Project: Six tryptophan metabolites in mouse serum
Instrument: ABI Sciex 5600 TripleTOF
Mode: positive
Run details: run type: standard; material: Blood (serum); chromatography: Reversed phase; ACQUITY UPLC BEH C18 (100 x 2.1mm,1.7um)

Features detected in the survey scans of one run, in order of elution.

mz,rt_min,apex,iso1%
772.521,13.58,1.5e3,-
664.425,13.58,1.5e3,-
810.531,13.58,1.4e3,-
496.340,13.62,7.1e3,-
796.527,13.62,1.7e3,-
790.556,13.66,1.3e4,-
636.387,13.66,4.3e3,-
782.074,13.66,2.7e3,-
420.251,13.66,2.3e3,-
781.058,13.66,1.9e3,-
809.653,13.66,1.4e3,-
764.523,13.70,4.4e3,63
580.361,13.70,4.2e3,-
795.606,13.70,2.6e3,-
523.358,13.70,1.8e3,-
782.570,13.74,3.9e5,51
746.569,13.74,9.7e3,45
745.558,13.74,6.8e3,-
774.566,13.74,4.8e3,-
524.372,13.74,3.8e3,-
814.559,13.74,2.8e3,45
802.049,13.74,1.6e3,134
724.524,13.74,1.4e3,-
825.581,13.74,1.4e3,-
419.750,13.78,3.5e3,-
849.562,13.78,2.6e3,-
858.599,13.78,2.5e3,-
756.154,13.78,2.4e3,-
724.532,13.78,1.7e3,-
476.314,13.78,1.6e3,-
730.536,13.78,1.4e3,-
791.559,13.82,5.7e3,-
812.540,13.82,3.3e3,75
766.536,13.82,2.8e3,-
398.227,13.82,2.7e3,-
402.773,13.82,2.3e3,-
799.033,13.82,1.8e3,-
876.602,13.82,1.4e3,74
704.419,13.82,1.4e3,-
867.521,13.82,1.4e3,-
784.584,13.86,2.0e5,-
770.571,13.86,8.7e3,47
846.545,13.86,2.8e3,-
650.403,13.86,2.3e3,-
884.507,13.86,2.2e3,-
762.584,13.86,2.2e3,-
775.564,13.86,2.0e3,-
795.067,13.86,1.9e3,-
862.514,13.86,1.6e3,-
822.599,13.86,1.6e3,-
783.067,13.86,1.4e3,-
878.538,13.86,1.4e3,-
780.077,13.90,3.1e3,-
872.545,13.90,2.9e3,-
412.272,13.90,2.2e3,52
934.528,13.90,2.0e3,-
884.491,13.90,2.0e3,-
824.557,13.90,1.7e3,-
904.551,13.90,1.5e3,-
369.352,13.94,2.7e4,-
800.579,13.94,4.9e3,-
822.551,13.94,4.2e3,-
676.420,13.94,3.1e3,42
717.526,13.94,2.7e3,-
361.168,13.94,2.6e3,-
935.528,13.94,2.0e3,-
852.601,13.94,2.0e3,61
804.553,13.98,4.8e4,-
744.554,13.98,1.5e4,-
606.377,13.98,2.3e3,-
856.573,13.98,1.7e3,-
793.044,13.98,1.6e3,-
886.496,13.98,1.6e3,-
857.570,13.98,1.6e3,-
706.467,13.98,1.5e3,-
756.555,14.02,3.2e4,48
410.763,14.02,5.1e3,66
835.601,14.02,5.0e3,39
749.532,14.02,4.2e3,-
420.753,14.02,2.8e3,-
851.591,14.02,2.0e3,-
817.569,14.02,1.9e3,-
650.440,14.02,1.6e3,-
525.374,14.02,1.4e3,-
792.585,14.06,8.0e3,-
813.538,14.06,2.6e3,-
795.611,14.06,2.6e3,-
782.093,14.06,1.9e3,-
820.530,14.06,1.8e3,-
716.523,14.10,4.0e3,-
824.582,14.10,2.6e3,40
886.528,14.10,1.5e3,-
788.596,14.10,1.4e3,-
765.539,14.14,1.8e3,-
811.030,14.14,1.7e3,-
816.544,14.14,1.4e3,-
793.584,14.18,5.0e3,-
795.572,14.18,3.4e3,-
411.769,14.18,3.1e3,-
752.552,14.18,2.8e3,-
